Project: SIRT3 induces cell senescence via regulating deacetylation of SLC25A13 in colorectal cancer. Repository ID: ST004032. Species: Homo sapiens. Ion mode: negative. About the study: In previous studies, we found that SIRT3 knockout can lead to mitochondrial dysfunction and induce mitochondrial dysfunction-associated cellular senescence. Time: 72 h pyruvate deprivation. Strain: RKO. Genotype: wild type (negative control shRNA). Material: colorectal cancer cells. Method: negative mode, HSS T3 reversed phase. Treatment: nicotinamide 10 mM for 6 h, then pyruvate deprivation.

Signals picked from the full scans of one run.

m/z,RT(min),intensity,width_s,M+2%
111.0068,2.41,3.5e5,15,-
697.9645,2.41,1.6e5,13,-
726.9703,2.43,2.6e5,14,-
172.0597,2.45,4.0e5,56,-
269.9236,2.45,3.8e5,20,-
587.0270,2.45,1.7e5,17,-
127.9860,2.45,1.6e5,6,-
90.0258,2.46,1.4e6,14,-
167.0192,2.46,1.1e6,20,-
129.0174,2.46,9.7e5,47,-
644.0264,2.46,3.3e5,22,-
254.9888,2.46,3.2e5,28,-
194.9852,2.46,2.7e5,22,-
116.0334,2.48,1.2e6,74,-
150.0402,2.48,5.1e5,34,-
117.0538,2.48,3.2e5,24,-
186.0754,2.48,1.9e5,5,-
280.9604,2.48,1.5e5,12,-
606.1117,2.50,4.7e5,24,-
291.8758,2.50,3.3e5,18,-
270.9096,2.50,1.9e5,13,-
222.0617,2.50,1.8e5,17,-
321.9633,2.51,2.8e5,26,-
197.0245,2.51,2.2e5,16,-
628.5553,2.51,2.1e5,8,-
166.0072,2.51,2.1e5,14,-
779.0769,2.51,1.9e5,14,-
134.9791,2.53,6.8e5,14,-
347.9395,2.53,3.1e5,27,-
326.0901,2.53,1.9e5,9,-
217.9298,2.53,1.6e5,11,-
629.0566,2.55,1.2e6,94,-
233.0067,2.55,6.9e5,23,-
135.0362,2.55,6.4e5,21,-
96.8364,2.55,5.7e5,10,-
268.9621,2.55,4.2e5,13,-
286.8802,2.55,3.7e5,19,-
282.9606,2.55,3.3e5,22,-
136.0384,2.55,2.8e5,374,-
294.8668,2.55,2.7e5,5,-
257.9919,2.55,2.4e5,11,-
204.0204,2.55,1.9e5,27,-
292.8697,2.56,1.7e6,21,-
279.9523,2.56,1.6e6,26,-
213.0113,2.56,1.6e6,17,-
272.9565,2.56,1.1e6,16,-
198.0252,2.56,1.0e6,18,-
325.9576,2.56,9.5e5,26,-
632.5270,2.56,7.6e5,59,-
187.9892,2.56,7.4e5,19,-
96.8354,2.56,5.7e5,13,-
362.9893,2.56,4.0e5,12,-
354.0415,2.56,3.9e5,20,-
119.0330,2.56,3.7e5,32,-
293.0505,2.56,3.6e5,11,-
297.8683,2.56,3.4e5,23,-
315.9288,2.56,3.1e5,26,-
318.0750,2.56,3.0e5,15,-
345.9644,2.56,2.9e5,9,-
129.0305,2.56,2.6e5,12,-
253.9067,2.56,2.3e5,18,-
226.9262,2.56,1.8e5,21,-
127.0130,2.58,1.5e6,9,-
286.0545,2.58,1.3e6,18,-
226.0107,2.58,8.9e5,16,-
234.9547,2.58,7.7e5,17,-
206.0476,2.58,5.4e5,12,-
262.9277,2.58,5.0e5,15,-
254.8958,2.58,4.9e5,14,-
298.9042,2.58,4.6e5,19,-
275.9578,2.58,4.0e5,24,-
295.8713,2.58,3.9e5,22,-
764.0910,2.58,3.9e5,25,-
551.1343,2.58,3.5e5,7,-
300.9013,2.58,3.4e5,15,-
124.0133,2.58,3.0e5,15,-
344.0128,2.58,2.7e5,15,-
273.9645,2.58,2.1e5,10,-
161.0630,2.58,2.1e5,12,-
197.0299,2.58,1.9e5,7,-
284.9560,2.58,1.8e5,13,-
297.9628,2.58,1.5e5,8,-
151.0242,2.59,9.0e5,16,-
381.9412,2.59,6.8e5,10,65
247.9928,2.59,5.6e5,20,-
309.9879,2.59,3.3e5,13,-
185.0298,2.59,3.1e5,14,-
144.0283,2.59,2.2e5,14,-
319.9920,2.59,2.0e5,16,-
372.9934,2.59,1.9e5,10,-
265.0694,2.59,1.8e5,11,-
219.0495,2.59,1.5e5,10,-
115.0017,2.61,1.9e6,9,-
135.0347,2.61,1.2e6,24,-
82.9522,2.61,8.2e5,46,-
252.8988,2.61,7.2e5,15,-
257.0766,2.61,6.9e5,11,-
128.0383,2.61,4.5e5,14,-
227.9587,2.61,4.4e5,14,-
246.0160,2.61,3.5e5,15,-
127.9864,2.61,2.7e5,12,-
244.9614,2.61,2.5e5,17,-
236.9549,2.61,2.5e5,22,-
315.8943,2.61,2.4e5,11,-
150.0164,2.61,1.7e5,15,-
135.0413,2.61,1.7e5,14,-
135.0423,2.61,1.6e5,5,-
108.0184,2.61,1.6e5,8,-
134.9774,2.63,5.5e5,10,-
164.0102,2.63,4.2e5,17,-
134.0214,2.63,3.9e5,23,-
251.0409,2.63,3.3e5,10,-
135.0377,2.63,2.9e5,16,-
633.5318,2.63,2.7e5,9,-
275.0258,2.63,2.5e5,8,-
244.0449,2.63,2.0e5,12,-
228.0476,2.63,2.0e5,4,-
96.0184,2.63,2.0e5,9,-
316.9836,2.63,2.0e5,6,-
748.0102,2.63,1.8e5,14,-
266.0271,2.63,1.7e5,8,-
128.0264,2.63,1.7e5,5,-
224.9257,2.63,1.6e5,23,-
181.0349,2.64,1.5e6,24,-
90.0258,2.64,1.4e6,46,-
289.0666,2.64,6.3e5,13,-
137.0336,2.64,5.2e5,27,-
286.9222,2.64,4.2e5,19,-
170.0441,2.64,4.0e5,26,-
231.0972,2.64,3.4e5,6,-
251.9574,2.64,3.3e5,24,-
182.9893,2.64,2.0e5,7,-
310.1007,2.64,1.9e5,8,-
110.0340,2.64,1.9e5,5,-
264.9247,2.64,1.7e5,6,-
284.9251,2.66,5.3e5,18,-
220.0073,2.66,3.5e5,28,-
277.8409,2.66,2.4e5,8,-
384.9710,2.66,1.7e5,11,-
271.0561,2.66,1.5e5,9,-
255.8208,2.68,3.8e5,45,-
705.9966,2.68,3.7e5,35,-
96.9582,2.69,1.7e6,20,-
134.0453,2.69,1.6e6,26,-
288.1188,2.69,1.6e6,15,-
275.8439,2.69,2.8e5,7,-
88.9953,2.69,1.8e5,19,-
292.9303,2.69,1.8e5,19,-
209.8322,2.71,4.7e5,8,-
127.0130,2.73,1.7e6,28,-
121.0276,2.73,1.6e6,14,-
145.0487,2.73,7.8e5,201,-
103.9183,2.73,4.8e5,73,-
241.8905,2.73,2.3e5,15,-
146.9367,2.73,2.3e5,59,-
150.0541,2.73,1.9e5,9,-
204.0320,2.73,1.8e5,11,-
159.1008,2.73,1.6e5,9,-
101.0225,2.74,2.0e6,30,-
201.8004,2.74,9.0e5,10,-
217.8640,2.74,5.8e5,10,-
694.9596,2.74,4.7e5,91,-
193.8139,2.74,4.4e5,9,-
224.8254,2.74,3.8e5,20,-
222.8283,2.74,3.5e5,19,-
726.0296,2.74,3.2e5,21,-
252.9149,2.74,3.0e5,11,-
726.9708,2.74,2.9e5,9,-
233.9292,2.74,2.7e5,19,-
707.9975,2.74,2.1e5,7,-
224.9199,2.74,2.0e5,22,-
696.9583,2.74,2.0e5,32,-
352.8523,2.74,1.7e5,11,-
232.9301,2.74,1.6e5,9,-
78.9571,2.76,1.7e6,26,-
168.0648,2.76,8.6e5,11,-
96.8357,2.76,3.6e5,6,-
296.0796,2.76,3.1e5,31,-
384.0311,2.76,3.0e5,18,-
221.9013,2.76,2.3e5,43,-
430.0363,2.76,1.7e5,12,-
226.8225,2.76,1.7e5,11,-
279.8566,2.77,3.1e5,13,-
277.8596,2.79,3.4e5,16,-
691.0499,2.79,1.8e5,35,-
291.1186,2.81,6.4e5,16,-
89.0193,2.81,2.2e5,9,-
130.0490,2.82,6.4e5,13,-
159.9634,2.82,1.6e5,4,-
121.0276,2.84,1.5e6,15,-
164.0559,2.84,3.8e5,9,-
290.9276,2.86,5.3e5,24,-
241.8828,2.86,2.9e5,18,-
216.9426,2.86,2.0e5,19,-
420.0076,2.86,1.6e5,13,-
302.0980,2.87,6.4e5,18,-
189.8563,2.87,4.7e5,22,-
690.0228,2.87,2.0e5,55,-
243.8798,2.87,2.0e5,13,-
141.8662,2.87,1.6e5,15,-
134.0453,2.89,1.6e6,12,-
565.0452,2.89,1.5e6,84,6
307.0323,2.89,1.2e6,32,-
347.0382,2.89,8.7e5,31,-
364.0805,2.89,5.8e5,12,-
606.0315,2.89,4.0e5,27,-
263.0428,2.89,2.2e5,29,-
214.8784,2.89,1.9e5,13,-
700.9941,2.89,1.8e5,24,-
713.0307,2.89,1.7e5,23,-
89.0499,2.89,1.6e5,24,-
187.8593,2.91,7.0e5,26,-
292.9246,2.91,4.8e5,17,-
261.9405,2.91,3.5e5,19,-
132.8659,2.91,3.1e5,81,-
214.9947,2.91,2.0e5,16,-
233.9454,2.91,1.9e5,22,-
99.0068,2.92,7.8e5,214,-
452.0806,2.94,2.9e5,17,-
290.0869,2.96,2.5e5,22,-
251.9115,2.96,2.1e5,19,-
185.0050,2.99,5.2e5,20,-
347.0291,2.99,2.6e5,21,-
217.0814,2.99,1.9e5,11,-
660.9871,2.99,1.8e5,49,-
167.9299,2.99,1.6e5,19,-
134.0453,3.01,1.5e6,9,-
201.9953,3.01,5.1e5,21,-
236.9768,3.01,1.7e5,19,-
257.9460,3.01,1.6e5,19,-
130.0854,3.02,1.6e6,14,-
174.9762,3.02,3.3e5,20,-
432.1181,3.02,1.7e5,13,-
206.9871,3.02,1.6e5,19,-
206.9137,3.02,1.6e5,16,-
640.0764,3.04,2.7e5,53,-
257.0267,3.04,2.3e5,16,-
130.0490,3.06,1.5e6,8,-
96.8359,3.06,2.8e5,3,-
402.9931,3.07,3.6e5,110,-
190.0704,3.07,2.5e5,19,-
633.0305,3.09,5.6e5,68,-
199.0959,3.09,1.7e5,26,-
625.0448,3.09,1.5e5,26,-
134.0453,3.11,1.7e6,9,-
188.0547,3.11,1.4e6,15,-
231.0972,3.11,6.4e5,14,-
88.0385,3.11,6.0e5,5,-
148.0418,3.11,2.5e5,12,-
361.0876,3.11,2.2e5,9,-
610.0815,3.11,1.7e5,18,-
656.9877,3.12,1.8e5,86,-
144.0647,3.14,8.0e5,185,-
606.1121,3.14,5.0e5,49,-
247.0922,3.14,2.1e5,16,-
280.0122,3.14,1.9e5,31,-
698.0745,3.16,7.0e5,23,-
265.9876,3.16,2.9e5,31,-
317.0193,3.17,6.8e5,29,-
622.0658,3.17,3.2e5,65,-
604.0545,3.17,2.8e5,43,-
198.0728,3.17,2.2e5,21,-
316.0400,3.17,1.7e5,28,-
260.0440,3.17,1.5e5,11,-
78.9571,3.19,1.4e6,10,-
103.0381,3.19,8.0e5,9,-
275.0087,3.19,7.0e5,34,-
353.0752,3.19,3.0e5,44,-
151.5191,3.19,2.1e5,58,-
402.1081,3.19,1.8e5,13,-
306.0749,3.19,1.7e5,10,-
276.0164,3.21,1.2e6,29,-
790.0771,3.21,3.9e5,33,-
655.0633,3.21,2.8e5,62,-
456.0816,3.21,2.6e5,22,-
104.9261,3.21,1.6e5,36,-
245.0765,3.21,1.6e5,19,-
264.9798,3.21,1.6e5,33,-
406.1026,3.22,1.1e6,14,-
363.1057,3.22,7.4e5,15,35
360.0974,3.22,6.9e5,16,-
491.1917,3.22,3.9e5,13,-
634.0321,3.22,3.8e5,33,-
162.0753,3.22,2.7e5,11,-
793.0853,3.22,2.4e5,31,-
85.0276,3.22,2.2e5,37,-
474.0900,3.22,2.1e5,16,-
413.0848,3.22,1.9e5,17,-
89.0191,3.22,1.6e5,6,-
121.0276,3.24,1.7e6,24,-
321.0137,3.24,7.0e5,33,-
174.0754,3.24,2.8e5,25,-
921.1718,3.24,2.2e5,15,-
541.1702,3.24,2.2e5,16,-
146.0804,3.24,1.9e5,8,-
343.0981,3.24,1.8e5,29,-
144.0283,3.24,1.7e5,20,-
173.0074,3.24,1.6e5,20,-
361.1052,3.24,1.6e5,7,-
936.0670,3.24,1.5e5,23,-
278.0165,3.26,4.1e5,35,-
248.9205,3.26,2.4e5,41,-
275.0874,3.26,1.7e5,22,-
699.0768,3.26,1.6e5,14,-
159.9634,3.26,1.5e5,26,-
101.0225,3.27,1.8e6,11,-
116.9266,3.27,1.0e6,107,-
659.9863,3.27,5.9e5,97,-
392.0733,3.27,2.4e5,28,-
82.9522,3.29,9.4e5,42,-
103.0381,3.29,8.4e5,8,-
656.0715,3.29,4.9e5,63,-
411.0841,3.29,1.6e5,17,-
342.0943,3.31,9.7e5,38,-
473.0720,3.31,3.4e5,14,-
323.0271,3.32,1.5e6,42,-
78.9571,3.32,1.2e6,5,-
151.0242,3.32,6.2e5,23,-
638.0618,3.32,3.1e5,57,-
326.1091,3.32,2.6e5,16,-
605.5880,3.32,1.7e5,25,-
88.0385,3.34,8.9e5,13,-
238.0238,3.37,2.9e5,28,-
324.0306,3.37,1.9e5,19,-
672.1834,3.37,1.5e5,12,-
248.0527,3.41,1.5e6,29,-
324.9876,3.41,5.0e5,9,-
370.9927,3.41,4.5e5,9,-
84.9493,3.41,3.6e5,44,-
325.9957,3.41,3.1e5,10,-
523.0513,3.41,2.3e5,11,-
163.0382,3.41,1.9e5,31,-
261.1080,3.41,1.8e5,22,-
212.0548,3.41,1.7e5,16,-
327.0222,3.42,1.2e6,22,-
383.1207,3.42,5.9e5,11,-
366.9982,3.42,2.8e5,11,-
198.0365,3.42,2.8e5,14,-
723.0644,3.42,2.8e5,10,-
840.0562,3.42,1.9e5,17,-
340.9067,3.42,1.7e5,10,-
122.0228,3.44,1.1e6,92,-
424.1345,3.44,5.8e5,9,-
305.0976,3.44,4.8e5,15,-
606.0207,3.44,4.2e5,13,-
196.0598,3.44,4.2e5,19,-
329.0192,3.44,3.8e5,21,-
96.8359,3.44,3.4e5,5,-
327.9958,3.44,2.5e5,10,-
300.0241,3.44,1.5e5,10,-
101.0225,3.46,1.8e6,11,-
134.0453,3.46,1.6e6,7,-
88.0385,3.46,1.1e6,12,-
872.1219,3.46,1.8e5,29,-
96.9582,3.47,1.1e6,16,-
374.1189,3.47,6.5e5,13,-
134.8630,3.47,1.9e5,22,-
78.9572,3.49,1.2e6,11,-
606.0316,3.49,3.3e5,10,-
290.8913,3.49,1.8e5,12,-
257.8180,3.52,2.2e5,41,-
292.8883,3.52,2.0e5,8,-
167.0332,3.52,1.8e5,26,-
707.9971,3.52,1.6e5,27,-
101.0225,3.54,1.8e6,7,-
147.0643,3.54,1.0e6,6,-
152.0334,3.54,3.0e5,25,-
312.0494,3.54,1.6e5,10,-
253.0914,3.56,3.0e5,24,-
112.0214,3.56,2.2e5,77,-
726.9706,3.56,1.7e5,21,-
193.8139,3.57,3.9e5,66,-
93.0327,3.57,1.6e5,48,-
129.0174,3.59,9.3e5,36,-
222.8283,3.59,4.6e5,111,-
215.8847,3.59,1.7e5,17,-
134.0453,3.61,1.8e6,9,-
130.0854,3.61,7.4e5,20,-
121.0276,3.62,1.8e6,15,-
131.0331,3.64,8.8e5,71,-
113.0225,3.64,5.6e5,50,-
129.0538,3.66,6.2e5,145,-
422.0853,3.66,2.6e5,15,-
163.0231,3.66,2.2e5,63,-
156.9736,3.66,1.7e5,69,-
89.0495,3.66,1.6e5,25,-
91.0018,3.67,1.2e6,41,-
90.0258,3.67,1.0e6,12,-
103.0381,3.71,9.6e5,11,-
335.0636,3.71,5.8e5,129,-
213.8877,3.74,1.5e5,25,-
331.0630,3.76,2.0e5,19,-
255.8207,3.77,2.5e5,41,-
134.0453,3.79,1.9e6,9,-
147.0644,3.79,1.7e6,23,-
123.0068,3.79,5.3e5,499,-
89.0254,3.79,2.3e5,7,-
330.0594,3.81,1.6e6,27,-
614.1417,3.81,2.4e5,16,-
116.0334,3.82,1.1e6,19,-
